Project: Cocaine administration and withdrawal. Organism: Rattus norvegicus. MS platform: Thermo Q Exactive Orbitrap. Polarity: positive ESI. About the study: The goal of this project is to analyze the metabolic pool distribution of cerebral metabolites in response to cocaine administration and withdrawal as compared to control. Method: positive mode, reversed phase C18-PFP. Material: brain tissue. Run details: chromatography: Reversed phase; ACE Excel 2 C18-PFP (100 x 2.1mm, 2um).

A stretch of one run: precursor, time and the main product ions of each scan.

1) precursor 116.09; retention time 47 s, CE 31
>10% at m/z 70.09.

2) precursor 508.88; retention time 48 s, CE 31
>10% at m/z 254.98, 416.26, 417.04.
<10% at m/z 325.03, 346.14, 491.09, 346.82.

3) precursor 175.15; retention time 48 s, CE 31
>10% at m/z 112.05, 129.02, 157.10.
<10% at m/z 158.17, 115.19, 70.20, 116.22, 113.13.

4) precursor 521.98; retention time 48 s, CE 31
>10% at m/z 486.63, 325.05, 485.81.
<10% at m/z 504.75, 324.43, 342.80.

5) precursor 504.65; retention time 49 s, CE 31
>10% at m/z 486.33, 324.95, 324.23, 487.10, 488.71, 283.00, 281.25, 458.08.
<10% at m/z 275.48, 432.52, 246.17, 385.32, 380.26, 289.22.

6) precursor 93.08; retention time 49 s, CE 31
>10% at m/z 75.20.
<10% at m/z 57.13.

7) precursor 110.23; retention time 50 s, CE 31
>10% at m/z 93.05.
<10% at m/z 81.23, 67.12, 82.11, 68.13.

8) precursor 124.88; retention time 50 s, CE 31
>10% at m/z 107.12, 97.21, 81.26, 96.23, 105.99, 125.16.
<10% at m/z 82.15, 108.10, 68.18, 79.15, 69.09, 83.22, 80.38, 57.07.

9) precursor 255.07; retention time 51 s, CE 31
>10% at m/z 123.17.

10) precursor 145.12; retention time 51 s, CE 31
>10% at m/z 85.12, 127.05.
<10% at m/z 99.16, 86.19, 103.13.

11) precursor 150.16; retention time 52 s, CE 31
>10% at m/z 132.13, 150.23, 131.09, 133.14, 123.15, 103.12, 121.08, 122.16, 94.16.
<10% at m/z 109.23, 130.19, 107.04, 112.24, 134.21.

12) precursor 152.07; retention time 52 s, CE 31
>10% at m/z 107.13, 135.01, 109.09, 123.06, 133.13, 134.21, 124.22, 108.11, 95.08.
<10% at m/z 93.17, 132.51, 110.10, 89.19, 91.19.

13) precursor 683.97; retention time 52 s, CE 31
>10% at m/z 486.69, 666.80, 648.86, 325.00, 648.19, 429.01, 486.03.
<10% at m/z 647.12, 665.55, 341.17, 504.11, 476.30, 456.07, 653.10.

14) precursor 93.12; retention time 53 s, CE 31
>10% at m/z 75.18.
<10% at m/z 57.14.

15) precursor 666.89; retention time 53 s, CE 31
>10% at m/z 648.48, 649.54, 324.94, 486.52, 576.48, 472.25, 440.17, 616.53, 505.06, 577.26, 534.19, 629.33, 630.64.
<10% at m/z 650.47.

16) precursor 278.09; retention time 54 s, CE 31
>10% at m/z 260.11.

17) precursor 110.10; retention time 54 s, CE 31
>10% at m/z 93.09, 67.06, 81.08.
<10% at m/z 83.11, 82.14, 68.09, 91.20, 109.95.

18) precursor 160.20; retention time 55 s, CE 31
>10% at m/z 101.06, 60.11.
<10% at m/z 83.17, 102.15, 55.23.

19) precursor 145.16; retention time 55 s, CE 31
>10% at m/z 85.13, 127.06.
<10% at m/z 99.15, 86.19, 103.13.

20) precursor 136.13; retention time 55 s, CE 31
>10% at m/z 136.07, 107.13, 89.23, 118.04, 93.19, 119.08.
<10% at m/z 113.72, 117.07, 90.18, 108.09, 94.05, 95.20, 108.96, 76.19.

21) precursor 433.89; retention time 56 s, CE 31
>10% at m/z 416.65, 254.94, 353.17.
<10% at m/z 415.18, 324.89, 322.26.

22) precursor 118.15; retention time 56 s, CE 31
>10% at m/z 72.12.

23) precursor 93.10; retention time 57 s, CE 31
>10% at m/z 75.04.
<10% at m/z 57.21, 75.71.

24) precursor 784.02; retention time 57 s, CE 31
>10% at m/z 324.88, 486.72, 485.95, 648.75.
<10% at m/z 666.72, 289.04, 504.76, 271.02, 648.05.

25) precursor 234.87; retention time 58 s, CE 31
>10% at m/z 118.07.
<10% at m/z 216.91, 72.10.

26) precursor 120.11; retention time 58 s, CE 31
>10% at m/z 73.11, 72.10.
<10% at m/z 74.12.

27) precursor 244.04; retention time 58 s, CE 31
>10% at m/z 112.08.

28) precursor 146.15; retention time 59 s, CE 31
>10% at m/z 128.17, 87.12, 104.08, 129.02, 86.17, 127.06, 85.14, 60.19.
<10% at m/z 99.10, 105.13, 130.12, 111.16.

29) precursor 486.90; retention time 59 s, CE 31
>10% at m/z 244.03.

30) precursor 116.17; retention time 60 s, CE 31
>10% at m/z 70.08.

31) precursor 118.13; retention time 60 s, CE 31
>10% at m/z 72.09.

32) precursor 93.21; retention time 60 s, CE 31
>10% at m/z 75.07, 57.10.

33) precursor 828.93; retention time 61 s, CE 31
>10% at m/z 486.70, 324.86, 738.82, 737.53, 810.93, 648.97, 603.62, 605.08, 648.23, 341.94, 624.86.
<10% at m/z 485.68, 810.14.

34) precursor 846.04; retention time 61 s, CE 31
>10% at m/z 666.61, 486.60, 683.25, 649.00, 527.94, 828.67, 829.28, 603.12, 587.96.
<10% at m/z 325.02, 811.00.

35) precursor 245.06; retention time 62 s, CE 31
>10% at m/z 209.05, 179.03, 155.07.
<10% at m/z 227.06.

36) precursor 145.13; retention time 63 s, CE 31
>10% at m/z 85.11, 127.06.
<10% at m/z 86.16, 99.10, 103.14.

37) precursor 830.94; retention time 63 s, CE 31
>10% at m/z 486.50, 649.70, 648.63, 810.71, 487.80, 811.74, 324.94, 666.57, 487.18, 326.10, 504.43.
<10% at m/z 668.00, 669.54, 647.99.

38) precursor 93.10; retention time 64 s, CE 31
>10% at m/z 75.05, 57.17.

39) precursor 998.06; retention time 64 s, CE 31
>10% at m/z 486.70, 324.89, 648.90, 648.17, 485.85, 810.75.
<10% at m/z 666.88, 828.80, 504.60, 289.04, 450.75, 612.83.

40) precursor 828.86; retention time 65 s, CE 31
>10% at m/z 810.81, 486.46, 648.73, 325.03, 487.11, 503.88, 371.48, 426.77.
<10% at m/z 763.38, 764.20, 764.99, 689.09, 341.94, 727.65.

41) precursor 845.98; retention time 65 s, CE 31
>10% at m/z 681.90, 829.20, 672.65, 769.31, 667.89, 677.14, 325.85, 649.31, 486.71, 811.12.

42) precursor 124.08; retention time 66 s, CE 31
>10% at m/z 124.12.
<10% at m/z 80.88, 107.20, 95.28, 106.01, 79.06, 97.16, 80.17, 68.10.

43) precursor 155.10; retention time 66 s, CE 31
>10% at m/z 137.08, 138.08, 109.11, 108.10.
<10% at m/z 107.12, 136.18.

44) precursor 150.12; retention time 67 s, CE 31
>10% at m/z 133.07, 104.09.

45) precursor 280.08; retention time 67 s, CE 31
>10% at m/z 262.18.

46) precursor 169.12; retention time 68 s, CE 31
>10% at m/z 141.05, 152.06, 151.07.
<10% at m/z 124.14, 142.14, 126.04, 150.09, 153.04, 123.23, 107.19, 169.15.

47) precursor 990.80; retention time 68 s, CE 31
>10% at m/z 648.81, 943.48.

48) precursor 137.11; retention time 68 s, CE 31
>10% at m/z 137.10, 119.00, 81.20, 95.18, 90.20, 108.01, 100.11, 73.02.
<10% at m/z 109.26, 101.22, 65.12, 94.15, 91.06, 88.13.

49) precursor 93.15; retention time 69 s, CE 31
>10% at m/z 75.12, 57.15.

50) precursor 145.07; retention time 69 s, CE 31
>10% at m/z 85.12, 127.05.
<10% at m/z 86.17, 103.21, 99.16.

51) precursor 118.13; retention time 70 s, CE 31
>10% at m/z 72.10.

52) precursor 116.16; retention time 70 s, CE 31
>10% at m/z 70.09.
<10% at m/z 84.10, 97.02.

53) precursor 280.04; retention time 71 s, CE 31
>10% at m/z 262.11.
<10% at m/z 221.24.

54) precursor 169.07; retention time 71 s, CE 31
>10% at m/z 151.10, 141.11, 123.13, 150.24, 152.09.
<10% at m/z 107.17, 124.20, 140.12, 137.05, 109.12, 126.11, 122.18, 133.18.

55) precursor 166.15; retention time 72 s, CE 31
>10% at m/z 149.06, 148.18, 120.14, 124.17, 123.03.
<10% at m/z 138.09, 150.10, 166.17, 147.17, 133.00, 137.18, 125.11, 119.18, 139.18.

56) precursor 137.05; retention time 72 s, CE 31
>10% at m/z 81.10, 95.09, 119.03, 136.99, 100.00, 109.21, 101.13, 90.16, 118.05, 108.32.
<10% at m/z 93.19, 120.15, 110.18, 94.07.

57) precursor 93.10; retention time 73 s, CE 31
>10% at m/z 75.06, 57.14.

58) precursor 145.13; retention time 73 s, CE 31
>10% at m/z 85.11, 127.05.
<10% at m/z 86.16, 103.13, 84.25, 99.20.

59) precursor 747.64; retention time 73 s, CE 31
>10% at m/z 510.60, 736.60, 697.01, 677.40, 584.74, 541.22, 367.87, 729.01, 654.98, 737.92, 694.24, 692.94, 627.29.
<10% at m/z 711.45.

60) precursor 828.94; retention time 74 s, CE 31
>10% at m/z 648.51, 486.67, 810.59, 325.06, 729.63, 504.05, 485.90, 450.68, 360.18.
<10% at m/z 422.22, 657.36, 665.67, 422.83, 738.32.

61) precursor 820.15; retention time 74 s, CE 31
>10% at m/z 737.80, 739.40, 729.09, 347.14, 406.71, 326.65, 334.78, 409.00, 729.92, 490.30, 770.73, 770.07, 438.72, 567.84.

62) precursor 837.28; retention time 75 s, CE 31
>10% at m/z 722.57, 674.40, 810.45, 729.33, 797.78, 738.62, 434.21, 673.12, 673.77, 436.42, 435.79, 817.84, 332.96, 354.16.

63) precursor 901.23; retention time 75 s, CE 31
>10% at m/z 840.75, 449.23, 883.96, 737.70, 720.12, 486.97, 846.79, 793.09, 785.06, 837.61, 450.13.
<10% at m/z 819.86, 810.87.

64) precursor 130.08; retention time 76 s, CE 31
>10% at m/z 84.06.
<10% at m/z 102.12.

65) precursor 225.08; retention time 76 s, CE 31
>10% at m/z 208.03.

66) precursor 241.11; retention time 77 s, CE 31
>10% at m/z 196.09, 128.12, 84.09, 144.18.
<10% at m/z 241.23, 224.08, 213.25, 197.17, 168.07, 223.09, 98.18, 126.04, 222.19, 158.18.

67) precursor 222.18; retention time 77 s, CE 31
>10% at m/z 176.14, 177.08, 181.07, 125.16, 206.08.
<10% at m/z 205.21, 175.09, 195.17, 124.08, 163.15.

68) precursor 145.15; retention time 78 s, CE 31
>10% at m/z 85.11, 127.08.
<10% at m/z 86.09, 103.18, 99.13.

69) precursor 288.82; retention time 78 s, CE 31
>10% at m/z 223.14.
<10% at m/z 224.15, 152.19, 199.09, 156.20.

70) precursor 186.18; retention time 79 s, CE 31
>10% at m/z 169.08, 140.15.
<10% at m/z 168.11.

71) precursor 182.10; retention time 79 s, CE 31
>10% at m/z 165.04, 136.08.

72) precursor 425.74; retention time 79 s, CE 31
>10% at m/z 406.96, 223.21, 408.13, 182.04, 380.19, 313.33, 281.26, 365.18, 401.58, 368.27, 410.33, 245.07, 239.19, 301.26.

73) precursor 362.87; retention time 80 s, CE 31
>10% at m/z 182.12, 316.19, 165.11, 345.22, 136.08, 320.00.
<10% at m/z 318.25, 274.95, 344.42, 304.29, 317.08, 305.19, 354.87, 306.99.

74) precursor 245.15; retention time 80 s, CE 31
>10% at m/z 113.04, 158.08, 228.11, 157.09, 200.19, 203.24.
<10% at m/z 115.12, 175.18, 141.11, 227.13, 139.13, 159.06, 183.03, 229.08.

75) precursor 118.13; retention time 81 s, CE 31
>10% at m/z 100.10, 72.13.
<10% at m/z 76.12.

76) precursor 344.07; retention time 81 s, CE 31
>10% at m/z 326.11.

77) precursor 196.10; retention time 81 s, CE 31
>10% at m/z 178.03, 196.05.
<10% at m/z 179.04, 164.05.

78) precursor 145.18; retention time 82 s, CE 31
>10% at m/z 85.12, 127.07.
<10% at m/z 86.17, 103.08.

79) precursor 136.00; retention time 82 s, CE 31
>10% at m/z 119.00.
<10% at m/z 107.09, 89.15, 93.17.

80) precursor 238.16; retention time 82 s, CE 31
>10% at m/z 220.11, 194.12.
<10% at m/z 221.12, 192.13, 178.16, 202.09, 195.19.

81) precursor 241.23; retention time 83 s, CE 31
>10% at m/z 196.09, 128.12, 84.19, 144.12, 222.06, 197.20.
<10% at m/z 241.16, 213.23, 168.22, 223.12, 220.12, 98.22, 129.05, 194.13.

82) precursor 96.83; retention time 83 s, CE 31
>10% at m/z 69.10, 55.20, 79.16, 97.14.
<10% at m/z 67.17, 70.29.

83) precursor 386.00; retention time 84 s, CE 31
>10% at m/z 250.05.
<10% at m/z 134.06, 232.10.

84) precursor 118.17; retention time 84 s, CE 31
>10% at m/z 72.12.
<10% at m/z 100.08.

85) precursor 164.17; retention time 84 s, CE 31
>10% at m/z 131.99, 107.11, 134.02, 117.99, 146.08, 89.10, 137.08, 147.05, 164.06, 145.10.
<10% at m/z 134.99, 133.03, 108.17, 136.07.

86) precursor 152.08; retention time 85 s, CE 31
>10% at m/z 135.11, 107.11, 123.13, 109.11, 133.14, 134.29.
<10% at m/z 124.07, 93.12, 108.09, 89.13, 95.21, 110.13, 91.17, 105.19.

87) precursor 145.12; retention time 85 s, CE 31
>10% at m/z 85.12, 127.06.
<10% at m/z 86.11, 103.08.

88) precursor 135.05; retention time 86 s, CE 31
>10% at m/z 117.08, 89.14, 107.03, 93.18.
<10% at m/z 116.23, 86.26, 88.21, 73.19, 119.17, 87.14.

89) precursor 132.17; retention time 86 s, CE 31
>10% at m/z 86.17.

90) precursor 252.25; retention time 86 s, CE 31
>10% at m/z 229.24, 234.08, 243.69, 220.67, 206.11.
<10% at m/z 136.13, 162.11, 130.08, 230.15, 235.10, 192.06.

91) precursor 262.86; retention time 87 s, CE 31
>10% at m/z 132.16, 245.17, 230.90, 244.02, 217.08, 173.04, 203.24, 187.04, 216.08, 131.10, 246.00.
<10% at m/z 249.22, 235.90, 190.06.
